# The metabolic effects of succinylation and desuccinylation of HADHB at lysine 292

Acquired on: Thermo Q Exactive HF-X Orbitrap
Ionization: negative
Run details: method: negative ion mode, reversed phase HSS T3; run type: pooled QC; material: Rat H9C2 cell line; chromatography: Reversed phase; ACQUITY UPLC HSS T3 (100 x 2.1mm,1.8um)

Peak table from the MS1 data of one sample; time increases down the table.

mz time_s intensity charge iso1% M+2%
565.043 7 4.6e5 - - -
96.962 13 5.6e5 - - -
88.039 23 6.2e6 - - -
327.934 24 4.4e5 - - -
88.039 25 5.9e6 - - -
83.024 26 5.7e6 1 7 15
237.090 31 5.3e5 - - -
174.040 31 4.9e5 - - -
88.039 35 5.5e6 - - -
176.980 35 1.4e6 - - -
146.965 35 4.8e5 - - -
184.885 35 9.5e5 - - -
314.979 36 3.4e6 - - -
283.028 36 2.4e6 - - -
253.030 36 1.1e6 - - -
478.986 37 4.3e6 - - -
362.980 37 4.0e6 - - -
171.027 37 3.8e6 - - -
157.011 37 1.9e6 - - -
143.990 37 1.7e6 - - -
560.985 37 1.5e6 - - -
86.024 37 1.2e6 - - -
154.995 37 1.1e6 - - -
183.026 37 9.7e5 - - -
444.983 38 2.8e6 - - -
447.034 38 2.7e6 - - -
608.993 38 2.2e6 - - -
690.996 38 2.0e6 - - -
158.938 38 2.1e6 - - -
838.046 39 5.8e6 - - -
756.037 39 5.2e6 - - -
813.018 39 4.8e6 - - -
920.051 39 3.7e6 - - -
291.007 39 2.6e6 - - -
373.009 39 2.5e6 - - -
127.995 39 2.5e6 - - -
79.448 39 2.4e6 - - -
76.255 39 2.2e6 - - -
455.014 39 2.0e6 - - -
96.755 39 2.0e6 - - -
391.107 39 1.4e6 - - -
619.021 39 1.3e6 - - -
96.759 39 1.2e6 - - -
145.097 40 3.6e6 - - -
473.109 40 2.2e6 - - -
238.994 40 2.1e6 - - -
209.004 40 1.9e6 - - -
76.257 40 1.3e6 - - -
555.112 40 1.3e6 - - -
140.578 40 1.0e6 - - -
227.101 41 4.2e6 - - -
280.978 42 5.6e6 - - -
110.984 42 4.7e6 - - -
296.821 43 6.3e6 - - -
390.802 43 6.1e6 - - -
450.758 43 5.1e6 - - -
238.863 43 3.8e6 - - -
296.886 43 3.6e6 - - -
427.706 43 5.5e6 - - -
399.726 43 5.5e6 - - -
368.753 43 5.0e6 - - -
466.699 43 4.1e6 - - -
546.624 43 4.1e6 - - -
642.580 43 3.7e6 - - -
469.697 43 3.0e6 - - -
495.653 43 2.6e6 - - -
406.731 43 2.6e6 - - -
598.608 43 2.3e6 - - -
426.710 44 6.2e6 - - -
448.669 44 6.0e6 - - -
582.640 44 5.9e6 - - -
544.625 44 5.9e6 - - -
796.418 44 5.7e6 - - -
398.729 44 5.3e6 - - -
397.730 44 5.2e6 - - -
573.602 44 5.0e6 - - -
798.416 44 4.5e6 - - -
428.706 44 4.5e6 - - -
514.645 44 4.4e6 - - -
520.605 44 4.3e6 - - -
542.630 44 4.2e6 - - -
515.641 44 4.2e6 - - -
620.545 44 4.1e6 - - -
523.634 44 4.0e6 - - -
818.457 44 3.3e6 - - -
425.710 44 3.2e6 - - -
574.607 44 3.2e6 - - -
456.653 44 3.0e6 - - -
402.736 44 2.9e6 - - -
396.731 44 2.7e6 - - -
575.599 44 2.1e6 - - -
800.411 44 2.0e6 - - -
464.689 44 1.9e6 - - -
601.583 44 1.8e6 - - -
290.815 44 1.7e6 - - -
429.703 44 1.6e6 - - -
228.812 45 6.2e6 - - -
518.603 45 5.9e6 - - -
340.736 45 5.8e6 - - -
574.560 45 5.4e6 - - -
556.595 45 5.3e6 - - -
346.728 45 5.2e6 - - -
156.877 45 5.2e6 - - -
168.857 45 5.0e6 - - -
166.860 45 4.9e6 - - -
522.639 45 4.5e6 - - -
332.749 45 4.4e6 - - -
660.550 45 3.9e6 - - -
808.395 45 3.9e6 - - -
516.605 45 3.8e6 - - -
516.643 45 3.7e6 - - -
112.895 45 3.7e6 - - -
366.778 45 3.5e6 - - -
600.602 45 3.5e6 - - -
812.395 45 3.3e6 - - -
288.816 45 3.3e6 - - -
513.649 45 3.2e6 - - -
790.429 45 3.2e6 - - -
369.748 45 3.1e6 - - -
195.051 45 3.1e6 - - -
398.695 45 3.0e6 - - -
364.780 45 3.0e6 - - -
464.641 45 2.9e6 - - -
283.944 45 2.8e6 - - -
520.643 45 2.7e6 - - -
368.776 45 2.7e6 - - -
622.541 45 2.6e6 - - -
510.619 45 2.6e6 - - -
344.777 45 2.6e6 - - -
522.600 45 2.4e6 - - -
468.924 45 2.1e6 - - -
297.882 45 2.0e6 - - -
348.772 45 1.8e6 - - -
174.087 45 1.6e6 - - -
290.766 45 1.3e6 - - -
504.677 46 5.7e6 - - -
792.424 46 5.6e6 - - -
506.624 46 5.4e6 - - -
274.792 46 5.1e6 - - -
618.549 46 4.7e6 - - -
410.966 46 4.3e6 - - -
498.639 46 4.3e6 - - -
580.558 46 4.2e6 - - -
355.004 46 4.1e6 - - -
566.582 46 4.0e6 - - -
404.684 46 3.8e6 - - -
390.708 46 3.6e6 - - -
470.924 46 3.4e6 - - -
286.819 46 3.0e6 - - -
456.686 46 2.6e6 - - -
494.651 46 2.4e6 - - -
170.854 46 2.3e6 - - -
168.027 46 2.3e6 - - -
178.006 46 1.8e6 - - -
189.988 46 1.8e6 - - -
225.985 46 5.8e6 - - -
392.755 46 5.5e6 - - -
238.094 46 4.9e6 - - -
412.963 46 4.8e6 - - -
404.733 46 4.2e6 - - -
346.773 46 3.4e6 - - -
457.684 46 3.2e6 - - -
603.584 46 3.1e6 - - -
154.061 46 3.0e6 - - -
119.946 46 2.9e6 - - -
502.675 46 2.8e6 - - -
508.625 46 2.7e6 - - -
662.540 46 2.7e6 - - -
334.795 46 2.3e6 - - -
564.625 46 2.1e6 - - -
227.983 46 2.0e6 - - -
241.921 46 2.0e6 - - -
512.651 46 1.8e6 - - -
357.838 46 1.8e6 - - -
458.683 46 1.7e6 - - -
355.841 46 1.6e6 - - -
188.020 46 1.5e6 - - -
139.984 47 5.3e6 - - -
448.714 47 3.6e6 - - -
508.668 47 3.5e6 - - -
285.942 47 1.8e6 - - -
462.691 47 1.6e6 - - -
328.059 48 6.3e6 - - -
187.990 48 6.0e6 - - -
199.037 48 4.5e6 - - -
386.016 48 4.3e6 - - -
229.048 48 3.5e6 - - -
144.966 48 3.0e6 - - -
304.063 48 2.5e6 - - -
174.029 48 2.5e6 - - -
180.066 48 2.5e6 - - -
450.711 48 2.2e6 - - -
115.003 48 1.8e6 - - -
343.900 48 1.7e6 - - -
209.021 48 1.5e6 - - -
164.011 48 1.2e6 - - -
406.762 49 5.0e6 - - -
151.062 49 3.3e6 - - -
550.715 49 3.1e6 - - -
380.738 49 2.6e6 - - -
188.045 49 2.6e6 - - -
354.799 49 2.4e6 - - -
341.903 49 1.9e6 - - -
243.062 49 1.8e6 - - -
332.863 49 1.6e6 - - -
148.043 49 1.6e6 - - -
308.819 49 5.3e6 - - -
490.764 49 5.0e6 - - -
137.130 49 4.9e6 - - -
432.810 49 4.8e6 - - -
92.920 49 4.7e6 - - -
316.872 49 4.6e6 - - -
524.681 49 4.5e6 - - -
608.681 49 4.1e6 - - -
296.838 49 4.0e6 - - -
206.938 49 3.2e6 - - -
488.766 49 2.9e6 - - -
376.847 49 2.8e6 - - -
200.972 49 2.7e6 - - -
310.817 49 2.7e6 - - -
340.935 49 2.5e6 - - -
376.824 49 2.3e6 - - -
434.803 49 2.3e6 - - -
422.738 49 2.1e6 - - -
320.858 49 2.1e6 - - -
572.764 49 1.8e6 - - -
354.846 49 1.7e6 - - -
171.102 49 1.6e6 - - -
141.009 49 1.5e6 - - -
260.910 49 1.4e6 - - -
372.851 50 6.2e6 - - -
223.019 50 5.2e6 - - -
280.978 50 5.0e6 - - -
338.937 50 4.5e6 - - -
258.913 50 4.3e6 - - -
548.724 50 4.0e6 - - -
492.759 50 3.8e6 - - -
264.896 50 3.8e6 - - -
606.684 50 3.7e6 - - -
318.867 50 3.5e6 - - -
430.810 50 3.4e6 - - -
306.821 50 3.4e6 - - -
318.885 50 3.2e6 - - -
238.928 50 3.1e6 - - -
201.038 50 2.9e6 - - -
702.536 50 2.5e6 - - -
330.865 50 2.1e6 - - -
310.797 50 2.1e6 - - -
454.853 50 2.1e6 - - -
522.683 50 2.0e6 - - -
286.944 50 1.8e6 - - -
566.676 50 1.8e6 - - -
324.852 50 1.8e6 - - -
378.743 50 1.7e6 - - -
836.431 50 1.6e6 - - -
78.961 50 1.6e6 - - -
250.843 50 1.4e6 - - -
282.975 50 1.4e6 - - -
318.934 50 1.3e6 - - -
151.025 50 1.2e6 - - -
260.927 50 1.0e6 - - -
602.590 51 4.2e6 - - -
204.940 51 3.8e6 - - -
530.656 51 3.1e6 - - -
322.856 51 3.1e6 - - -
262.899 51 2.9e6 - - -
514.807 51 2.5e6 - - -
374.826 51 2.2e6 - - -
409.716 51 1.8e6 - - -
208.982 51 1.4e6 - - -
346.901 51 1.4e6 - - -
464.723 52 3.3e6 - - -
499.675 52 2.3e6 - - -
187.000 52 1.3e6 - - -
494.652 52 3.1e6 - - -
600.602 52 2.6e6 - - -
444.721 52 2.3e6 - - -
556.596 52 2.1e6 - - -
441.716 52 2.0e6 - - -
585.617 52 2.0e6 - - -
719.499 52 1.9e6 - - -
508.717 52 1.9e6 - - -
609.574 52 1.8e6 - - -
130.050 52 1.7e6 - - -
556.638 52 1.7e6 - - -
480.696 52 1.5e6 - - -
574.607 52 1.4e6 - - -
688.517 52 1.1e6 - - -
446.716 53 4.4e6 - - -
96.987 53 4.1e6 - - -
566.625 53 2.6e6 - - -
516.643 53 2.4e6 - - -
379.742 53 2.3e6 - - -
457.683 53 2.2e6 - - -
498.675 53 2.0e6 - - -
820.459 53 2.0e6 - - -
412.786 53 1.9e6 - - -
156.932 53 1.7e6 - - -
572.609 53 1.7e6 - - -
610.569 53 1.6e6 - - -
455.687 53 1.6e6 - - -
399.752 53 1.3e6 - - -
176.935 53 1.0e6 - - -
408.762 54 6.1e6 - - -
484.665 54 4.8e6 - - -
117.018 54 4.1e6 - - -
644.575 54 3.8e6 - - -
778.459 54 2.3e6 - - -
646.568 54 2.3e6 - - -
545.617 54 2.3e6 - - -
552.607 54 2.1e6 - - -
470.748 54 1.5e6 - - -
464.689 54 1.2e6 - - -
367.752 55 1.8e6 - - -
405.716 55 1.4e6 - - -
550.722 56 2.8e6 - - -
205.017 56 9.4e5 - - -
258.914 57 4.9e6 - - -
396.894 57 3.8e6 - - -
154.027 57 9.2e5 - - -
101.023 58 6.3e6 - - -
255.232 58 5.5e6 - - -
203.020 58 4.5e6 - - -
113.023 58 3.4e6 - - -
103.039 58 2.7e6 - - -
115.039 58 2.5e6 - - -
468.923 58 1.8e6 - - -
168.042 58 5.0e6 - - -
415.007 58 4.4e6 - - -
140.011 58 4.3e6 - - -
126.002 58 3.6e6 - - -
183.962 58 3.6e6 - - -
174.087 58 3.3e6 - - -
280.035 58 2.8e6 - - -
166.832 58 2.4e6 - - -
301.924 58 2.1e6 - - -
131.082 58 1.9e6 - - -
472.966 58 1.8e6 - - -
220.031 58 1.8e6 - - -
299.879 58 1.5e6 - - -
241.921 58 1.2e6 - - -
266.004 59 6.1e6 - - -
218.103 59 4.6e6 - - -
243.965 59 4.5e6 - - -
96.961 59 4.4e6 - - -
206.001 59 4.4e6 - - -
244.022 59 3.1e6 - - -
166.038 59 2.6e6 - - -
217.048 59 2.4e6 - - -
452.756 59 2.1e6 - - -
138.913 59 2.0e6 - - -
258.056 59 1.9e6 - - -
334.795 59 1.7e6 - - -
406.776 59 1.5e6 - - -
217.016 59 1.4e6 - - -
532.696 59 1.2e6 - - -
150.879 59 1.1e6 - - -
332.798 60 6.1e6 - - -
274.839 60 5.9e6 - - -
250.859 60 5.4e6 - - -
170.901 60 5.1e6 - - -
136.917 60 4.7e6 - - -
450.757 60 4.1e6 - - -
346.774 60 3.0e6 - - -
287.985 60 2.3e6 - - -
404.732 60 2.2e6 - - -
155.864 60 2.0e6 - - -
394.798 60 2.0e6 - - -
172.842 60 1.9e6 - - -
174.839 60 1.8e6 - - -
290.861 60 1.7e6 - - -
336.840 60 1.7e6 - - -
233.154 60 1.1e6 - - -
129.018 60 9.1e5 - - -
464.734 60 7.8e5 - - -
256.059 61 6.4e6 - - -
248.863 61 5.7e6 - - -
448.761 61 2.6e6 - - -
344.778 61 1.9e6 - - -
474.786 61 1.6e6 - - -
230.857 61 1.3e6 - - -
348.772 61 1.3e6 - - -
470.743 61 1.2e6 - - -
146.961 61 8.9e5 - - -
278.858 61 8.5e5 - - -
185.022 61 2.3e6 - - -
172.898 61 2.3e6 - - -
201.801 61 2.0e6 - - -
348.819 61 1.8e6 - - -
406.730 61 1.1e6 - - -
145.050 61 1.1e6 - - -
344.730 61 1.1e6 - - -
134.948 61 7.6e5 - - -
286.819 62 2.6e6 - - -
354.781 62 1.3e6 - - -
197.022 63 4.5e6 - - -
105.018 63 4.5e6 - - -
350.815 63 1.3e6 - - -
128.977 63 9.5e5 - - -
474.739 63 9.1e5 - - -
